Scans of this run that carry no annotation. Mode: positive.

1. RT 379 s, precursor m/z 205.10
large (> 20 %): 188.0689, 146.0582, 145.9127, 132.0849, 144.0788 | small (≤ 20 %): 149.0315, 81.0736, 91.0548, 130.0662, 163.9714, 142.0621, 117.0504, 115.0569

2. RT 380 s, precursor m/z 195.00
large (> 20 %): 136.0371, 150.8689, 149.0711, 135.0434

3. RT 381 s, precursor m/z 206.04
large (> 20 %): 103.0543, 131.0686, 119.0698, 72.9379, 189.0801, 117.0565

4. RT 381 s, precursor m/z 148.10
large (> 20 %): 130.0670

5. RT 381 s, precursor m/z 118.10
large (> 20 %): 72.9377, 58.0653, 71.9306, 55.9343, 59.0731 | small (≤ 20 %): 89.9398, 59.9302, 56.9440, 76.9356, 59.9347, 89.9490

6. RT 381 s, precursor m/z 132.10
large (> 20 %): 90.9026, 73.9367, 72.9323, 89.9396, 55.9337, 71.9285 | small (≤ 20 %): 72.9394, 90.9386, 113.9583, 117.0566, 62.9301, 130.0678, 113.9665, 90.9459, 86.0955

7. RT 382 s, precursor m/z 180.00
large (> 20 %): 138.9576

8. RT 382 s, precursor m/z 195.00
large (> 20 %): 111.0447, 177.0574, 108.0523, 91.0521, 77.0365

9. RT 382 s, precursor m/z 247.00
large (> 20 %): 159.0181

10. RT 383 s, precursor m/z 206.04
large (> 20 %): 118.0719, 131.0705, 103.0552, 55.9345, 133.0873

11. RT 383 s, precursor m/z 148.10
large (> 20 %): 148.0448

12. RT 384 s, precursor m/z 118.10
large (> 20 %): 58.0645, 72.9369, 55.9338, 71.9288, 59.0733, 89.9399 | small (≤ 20 %): 76.9281, 58.9540, 74.9258, 57.9372, 100.9405, 59.9327

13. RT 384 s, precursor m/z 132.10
large (> 20 %): 90.9028, 72.9366 | small (≤ 20 %): 62.9283, 89.9382, 73.9369, 72.9281, 90.9393, 55.9325, 71.9305, 113.9617, 86.0568, 51.0219, 86.0942

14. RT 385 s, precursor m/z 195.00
large (> 20 %): 135.0436, 125.0621, 94.0687, 79.0540, 176.9127, 163.0706

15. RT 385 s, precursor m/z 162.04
large (> 20 %): 120.0799, 73.0279, 103.0540 | small (≤ 20 %): 77.0365, 70.0665, 116.0783, 116.0690, 93.0707, 91.0530, 99.9727

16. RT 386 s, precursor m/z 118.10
large (> 20 %): 72.9376, 58.0647, 71.9296, 89.9397, 55.9335, 59.0725 | small (≤ 20 %): 76.9296, 59.9305, 58.9549

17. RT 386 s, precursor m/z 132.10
large (> 20 %): 90.9012, 72.9355 | small (≤ 20 %): 55.9348, 62.9292, 73.9372, 71.9289, 86.0960, 103.9563, 89.9362, 90.9404, 113.9591, 113.9527

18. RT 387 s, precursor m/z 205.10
large (> 20 %): 132.0794, 89.0382, 130.9249, 149.0236, 130.0692, 130.0583, 159.0062 | small (≤ 20 %): 146.0643, 145.0595, 55.9340, 87.0983

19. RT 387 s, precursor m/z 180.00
large (> 20 %): 120.9504

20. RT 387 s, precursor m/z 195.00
large (> 20 %): 163.0759, 107.0481, 106.0834, 177.0815 | small (≤ 20 %): 136.0501, 135.0722, 81.0716

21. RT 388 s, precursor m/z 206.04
large (> 20 %): 130.0646, 118.0641, 170.0598, 188.0701, 160.0739, 146.0603, 115.0536 | small (≤ 20 %): 117.0585, 142.0669, 132.0800, 144.0812, 143.0724, 91.0531, 131.0706, 103.0546, 77.0386, 128.0515, 89.0385

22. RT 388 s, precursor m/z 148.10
large (> 20 %): 148.1065, 148.0432

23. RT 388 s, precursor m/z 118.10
large (> 20 %): 72.9379, 58.0652, 71.9285, 55.9334, 89.9408 | small (≤ 20 %): 59.0738, 91.0583, 59.9297, 56.9420, 65.0381, 91.0517, 76.9251

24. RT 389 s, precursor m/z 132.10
large (> 20 %): 90.9028, 72.9361 | small (≤ 20 %): 73.9366, 62.9282, 55.9339, 113.9593, 89.9391, 71.9272, 62.9811, 56.9344, 53.9385, 90.9337

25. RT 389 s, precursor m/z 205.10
large (> 20 %): 130.0647 | small (≤ 20 %): 103.0606, 77.0391, 187.0600, 118.0674, 146.0577, 141.0754, 159.0848, 145.1031, 128.0578, 117.0565, 103.0482, 55.9318

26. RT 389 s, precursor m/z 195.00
large (> 20 %): 135.0815, 149.0797, 136.0440, 79.0541, 91.0528, 163.0779, 77.0378 | small (≤ 20 %): 135.0413, 65.0347

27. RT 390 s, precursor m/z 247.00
large (> 20 %): 172.8622

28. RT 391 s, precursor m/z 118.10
large (> 20 %): 72.9367, 58.0653, 71.9289, 59.0739, 89.9393, 55.9341 | small (≤ 20 %): 91.0533, 56.9420, 59.9322, 76.9305, 65.0378, 82.0103, 58.9538, 57.9330

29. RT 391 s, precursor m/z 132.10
large (> 20 %): 90.9029, 72.9359, 55.9348 | small (≤ 20 %): 73.9364, 90.9385, 71.9295, 113.9564, 62.9272, 89.9369, 117.0577, 56.9403, 113.9685, 103.9494, 130.0693

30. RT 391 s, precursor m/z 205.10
large (> 20 %): 130.0657 | small (≤ 20 %): 146.0602, 77.0379, 131.0860, 159.0855, 130.9236, 67.0539, 55.9324, 91.0551

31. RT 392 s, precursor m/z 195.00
large (> 20 %): 163.0744, 77.0438, 136.0501

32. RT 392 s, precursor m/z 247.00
large (> 20 %): 172.8574

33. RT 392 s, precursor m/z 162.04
large (> 20 %): 73.0277, 116.0685 | small (≤ 20 %): 70.0646, 144.0567, 143.9686, 57.9348, 102.9472

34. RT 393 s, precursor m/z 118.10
large (> 20 %): 58.0643, 72.9371, 55.9336, 71.9296 | small (≤ 20 %): 59.0726, 89.9388, 76.9270, 59.9284, 56.9416, 55.0545, 61.9269

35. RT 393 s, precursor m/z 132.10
large (> 20 %): 90.9019, 72.9358 | small (≤ 20 %): 90.9405, 73.9378, 71.9284, 55.9334, 62.9292, 113.9636, 56.9348, 86.0955, 89.9443

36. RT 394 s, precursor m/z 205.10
large (> 20 %): 130.0641, 143.0746, 55.9330 | small (≤ 20 %): 84.0102, 145.9323, 103.0553, 132.0765, 118.0643, 187.0861

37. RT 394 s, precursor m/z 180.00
large (> 20 %): 180.1065

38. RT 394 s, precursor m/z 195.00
large (> 20 %): 152.0544, 121.0646, 149.0711, 163.0733, 136.0461 | small (≤ 20 %): 84.9579, 51.0209

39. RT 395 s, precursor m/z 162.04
large (> 20 %): 73.0275, 116.0680, 70.0665 | small (≤ 20 %): 148.9593, 144.0670, 57.9341, 58.9450, 126.9636, 99.9771

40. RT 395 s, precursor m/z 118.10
large (> 20 %): 72.9363, 58.0649, 55.9329, 59.0724, 71.9293 | small (≤ 20 %): 76.9314, 89.9398, 58.9539, 56.9407, 59.9333

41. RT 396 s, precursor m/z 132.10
large (> 20 %): 90.9026, 72.9377, 55.9342, 73.9360 | small (≤ 20 %): 89.9409, 71.9306, 62.9292, 103.9573, 90.9424, 113.9641

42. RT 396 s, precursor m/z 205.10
large (> 20 %): 188.0652, 118.0671, 146.0607, 143.0723, 144.0830, 142.0664, 159.0937, 130.0695 | small (≤ 20 %): 117.0757, 163.9746, 115.0550, 151.0597, 77.0347, 77.0421, 134.0957, 55.9356, 132.0871, 130.0510

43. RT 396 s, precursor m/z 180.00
large (> 20 %): 139.0343

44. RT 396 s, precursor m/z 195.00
large (> 20 %): 177.0625, 134.0348, 117.0337, 89.0398, 105.0314, 145.0265, 135.8849, 149.0575, 136.0487, 91.0507 | small (≤ 20 %): 65.0375, 77.0359

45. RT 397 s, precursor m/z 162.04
large (> 20 %): 73.0281, 116.0699 | small (≤ 20 %): 57.9346, 84.9575, 126.9651, 70.0665, 98.9586, 102.9414

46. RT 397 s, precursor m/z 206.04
large (> 20 %): 130.0672, 189.0744, 132.0795, 118.0615, 146.0610, 117.0599, 147.0649, 119.0626, 170.0610 | small (≤ 20 %): 115.0535, 143.0690, 189.0604, 145.0928, 144.0863, 142.0620, 118.0727, 116.0522, 188.0787

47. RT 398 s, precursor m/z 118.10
large (> 20 %): 72.9363, 58.0641, 71.9300, 55.9348, 59.0722 | small (≤ 20 %): 89.9412, 76.9359, 59.9313, 57.9369, 58.9548, 56.9452, 91.0535

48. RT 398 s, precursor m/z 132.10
large (> 20 %): 90.9047, 72.9371, 71.9298, 55.9345 | small (≤ 20 %): 62.9274, 73.9348, 117.0570, 73.9406, 130.0694, 89.9394, 115.0520, 113.9623, 103.9521, 73.0289

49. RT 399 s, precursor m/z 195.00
large (> 20 %): 163.0733, 177.0570, 145.0291, 121.0646, 149.0676, 134.0425 | small (≤ 20 %): 149.1116, 117.0374, 149.0573, 177.0450, 79.0522

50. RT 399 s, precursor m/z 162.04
large (> 20 %): 73.0283, 116.0717 | small (≤ 20 %): 99.9703, 70.0633, 120.9491, 57.9347, 144.0703, 88.0740, 82.0091, 144.0618, 134.0654

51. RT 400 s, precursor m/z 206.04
large (> 20 %): 115.0548, 188.0706, 130.0627, 160.0779, 118.0662, 147.0622, 146.0592, 144.0807, 189.0786, 170.0514, 132.0777 | small (≤ 20 %): 132.0870, 119.0656, 117.0600, 91.0552, 150.0292

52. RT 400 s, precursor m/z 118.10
large (> 20 %): 58.0647, 72.9374, 71.9277, 55.9341, 89.9390, 59.0714 | small (≤ 20 %): 57.9365, 76.9290, 82.0130, 65.0352, 56.9409, 56.0476

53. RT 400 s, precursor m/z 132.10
large (> 20 %): 90.9024, 72.9364 | small (≤ 20 %): 71.9287, 62.9280, 73.9367, 55.9331, 89.9399, 113.9554, 117.0603, 90.9378, 90.9451, 88.0104, 73.9413

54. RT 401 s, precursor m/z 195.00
large (> 20 %): 177.0902, 77.0394, 107.0485 | small (≤ 20 %): 177.0535, 108.0523

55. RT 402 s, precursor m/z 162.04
large (> 20 %): 73.0278, 116.0706 | small (≤ 20 %): 70.0622, 144.0593, 89.0448, 91.0563, 84.9538, 117.0532

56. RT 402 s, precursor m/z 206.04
large (> 20 %): 130.0639, 118.0678, 170.0619, 160.1024, 189.0768, 142.0649, 160.0715 | small (≤ 20 %): 117.0631

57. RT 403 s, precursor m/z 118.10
large (> 20 %): 72.9361, 58.0656, 55.9335, 71.9275, 89.9415, 59.0718 | small (≤ 20 %): 76.9274, 59.9295, 76.9361, 59.0816, 57.9333, 56.9435, 58.9504

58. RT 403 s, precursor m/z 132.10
large (> 20 %): 90.9027, 72.9355 | small (≤ 20 %): 73.9363, 113.9636, 71.9279, 90.9408, 62.9285, 55.9340, 86.0940, 103.9585, 56.9364, 89.9367

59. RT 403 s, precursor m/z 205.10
large (> 20 %): 205.1028, 118.0682, 146.0589, 117.0628, 56.9396, 188.0805, 142.0711, 96.9613, 142.0618, 146.0839

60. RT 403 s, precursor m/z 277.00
large (> 20 %): 235.1715

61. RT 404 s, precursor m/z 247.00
large (> 20 %): 188.0729, 159.0886, 146.0579, 142.0669, 132.0789, 201.0963, 205.1018, 229.1002, 170.0581, 118.0596, 130.0597 | small (≤ 20 %): 205.0805, 187.0888, 229.1198, 201.1090, 143.0697, 131.0668, 246.9990

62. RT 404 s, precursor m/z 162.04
large (> 20 %): 73.0283, 116.0726 | small (≤ 20 %): 98.9633, 99.9689, 70.0634, 82.0126, 102.9411, 144.0707, 56.9665, 144.0403

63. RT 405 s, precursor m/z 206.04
large (> 20 %): 130.0657, 170.0694, 131.0694, 117.0630 | small (≤ 20 %): 188.0653, 188.0769, 118.0712

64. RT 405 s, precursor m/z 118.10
large (> 20 %): 72.9367, 58.0651, 71.9289, 55.9338, 89.9378 | small (≤ 20 %): 59.0729, 76.9308, 59.9290, 57.9379, 57.0560, 56.9409

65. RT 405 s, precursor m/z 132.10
large (> 20 %): 90.9029, 72.9363, 73.9375, 113.9594 | small (≤ 20 %): 55.9340, 71.9314, 62.9277, 90.9370, 72.9261, 89.9414, 56.9341, 103.9572

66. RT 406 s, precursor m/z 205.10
large (> 20 %): 146.0621, 55.9348, 91.0595

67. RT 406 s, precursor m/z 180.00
large (> 20 %): 139.0068

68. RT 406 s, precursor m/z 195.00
large (> 20 %): 163.0680, 152.9789, 152.9902, 77.0396, 137.0664, 67.0570 | small (≤ 20 %): 170.9947, 56.9617

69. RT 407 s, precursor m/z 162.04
large (> 20 %): 73.0281, 116.0712 | small (≤ 20 %): 120.9561, 57.9370, 118.0614, 70.0632, 144.0747, 99.9646

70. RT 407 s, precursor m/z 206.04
large (> 20 %): 130.0680, 118.0629, 115.0518, 188.0703, 142.0732, 132.0831, 130.0615 | small (≤ 20 %): 117.0536

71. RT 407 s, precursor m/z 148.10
large (> 20 %): 130.0261

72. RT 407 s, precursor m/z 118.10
large (> 20 %): 72.9356, 58.0658, 71.9300, 55.9346 | small (≤ 20 %): 59.0733, 89.9389, 76.9305, 59.9305, 57.9351, 58.9556, 56.9429

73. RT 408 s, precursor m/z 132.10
large (> 20 %): 90.9037, 72.9362 | small (≤ 20 %): 71.9292, 73.9361, 89.9411, 113.9574, 55.9333, 62.9289, 90.9351, 72.9264, 56.9340

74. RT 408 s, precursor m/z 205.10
large (> 20 %): 116.0653, 146.0647, 158.9826, 118.0691, 149.0222 | small (≤ 20 %): 55.9352

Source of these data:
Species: Mus musculus
MS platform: ABI Sciex 5600 TripleTOF
Genotype: wild type
Material: serum
Treatment: untreated control
Run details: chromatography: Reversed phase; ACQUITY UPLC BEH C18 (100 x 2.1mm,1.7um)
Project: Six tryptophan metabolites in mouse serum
